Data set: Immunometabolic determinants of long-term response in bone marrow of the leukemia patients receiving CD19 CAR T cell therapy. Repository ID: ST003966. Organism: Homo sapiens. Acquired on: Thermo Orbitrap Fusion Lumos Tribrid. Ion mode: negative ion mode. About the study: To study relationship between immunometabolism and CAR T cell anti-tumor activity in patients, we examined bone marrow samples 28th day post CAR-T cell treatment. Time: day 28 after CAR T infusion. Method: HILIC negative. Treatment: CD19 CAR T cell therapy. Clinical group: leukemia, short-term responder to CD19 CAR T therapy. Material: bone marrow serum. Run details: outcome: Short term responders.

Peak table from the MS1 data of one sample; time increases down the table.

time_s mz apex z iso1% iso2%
222 353.2161 7.1e4 - - -
222 99.0087 2.3e5 - - -
222 246.0750 1.4e5 2 34 -
222 146.9084 6.9e4 - - -
222 142.9249 6.4e4 - - -
224 365.2675 9.0e4 - - -
224 257.9473 7.4e4 - - -
225 216.8537 8.1e4 - - -
225 285.8879 8.4e4 - - -
226 125.8999 6.1e4 - - -
227 132.8678 8.5e4 - - -
227 149.9447 8.5e4 - - -
228 199.0378 5.9e4 - - -
229 204.0870 1.1e5 - - -
229 209.0666 1.0e5 - - -
229 134.0472 9.8e4 - - -
229 189.1132 8.7e4 - - -
229 161.9136 7.7e4 - - -
229 355.1664 7.3e4 - - -
230 199.9782 9.7e4 - - -
231 199.0588 3.4e5 - - -
231 123.0873 1.8e5 - - -
231 98.0247 1.7e5 - - -
231 416.1567 7.0e4 - - -
231 158.9451 2.1e5 - - -
231 238.9129 1.2e5 - - -
231 290.9688 1.1e5 - - -
231 375.1791 8.0e4 - - -
231 122.0878 7.8e4 - - -
231 194.9886 7.3e4 - - -
231 133.0506 7.0e4 - - -
231 587.2886 6.2e4 - - -
233 432.9540 6.5e4 - - -
233 121.0777 1.0e5 - - -
234 240.0362 1.6e5 - - -
234 116.0434 7.8e4 - - -
234 200.1292 2.6e5 - - -
234 598.3374 7.7e4 - - -
234 356.1714 6.8e4 - - -
235 129.0193 6.5e5 - - -
235 103.0037 4.4e5 - - -
235 75.0087 4.6e5 - - -
235 202.0334 1.2e5 - - -
235 331.9843 7.7e4 - - -
237 194.9059 1.5e5 - - -
237 146.9659 8.6e4 - - -
237 165.0768 7.8e4 - - -
238 296.1068 6.3e4 - - -
239 283.9994 7.5e4 - - -
240 119.0598 1.3e5 - - -
240 222.1135 1.3e5 - - -
240 287.9755 6.3e4 - - -
240 117.0605 2.0e5 - - -
240 255.1139 1.6e5 - - -
240 182.0320 6.9e4 - - -
240 212.0023 6.2e4 - - -
241 257.1011 1.0e5 - - -
241 295.1035 4.2e5 - - -
241 243.1237 6.6e4 - - -
242 214.0213 7.1e4 - - -
243 286.0150 4.1e5 - - -
243 71.0502 1.6e5 - - -
243 612.3891 1.0e5 - - -
243 265.0191 8.4e4 - - -
243 300.0307 6.9e4 - - -
244 152.0295 1.3e5 - - -
245 117.0529 1.6e5 - - -
246 347.0734 5.6e5 1 16 -
247 134.8946 5.8e5 - - -
247 191.0198 4.8e5 1 8 -
247 366.1536 3.2e5 1 19 -
247 136.8917 1.8e5 - - -
247 215.0020 1.2e5 - - -
247 383.1074 7.9e4 - - -
247 558.3278 6.0e4 - - -
247 158.9451 1.6e5 - - -
248 211.9769 1.6e5 - - -
248 179.0349 1.3e5 - - -
248 363.1302 6.4e4 - - -
248 88.0040 1.3e5 - - -
248 203.9731 6.4e4 - - -
249 118.0145 6.5e4 - - -
249 603.3509 6.0e4 - - -
249 227.0538 1.9e5 - - -
249 368.9841 7.3e4 - - -
249 94.0298 7.2e4 - - -
249 135.0663 6.1e4 - - -
251 373.1255 8.4e4 - - -
251 317.0629 8.1e4 - - -
251 112.0590 7.9e4 - - -
251 114.9898 7.5e4 - - -
251 239.0597 4.0e5 - - -
251 362.1289 3.9e5 - - -
251 243.0854 9.6e4 - - -
251 326.0689 8.6e4 - - -
252 243.0766 3.0e5 - - -
252 152.0353 2.9e5 - - -
252 112.0562 2.7e5 - - -
252 363.1412 2.0e5 - - -
252 243.0543 1.5e5 - - -
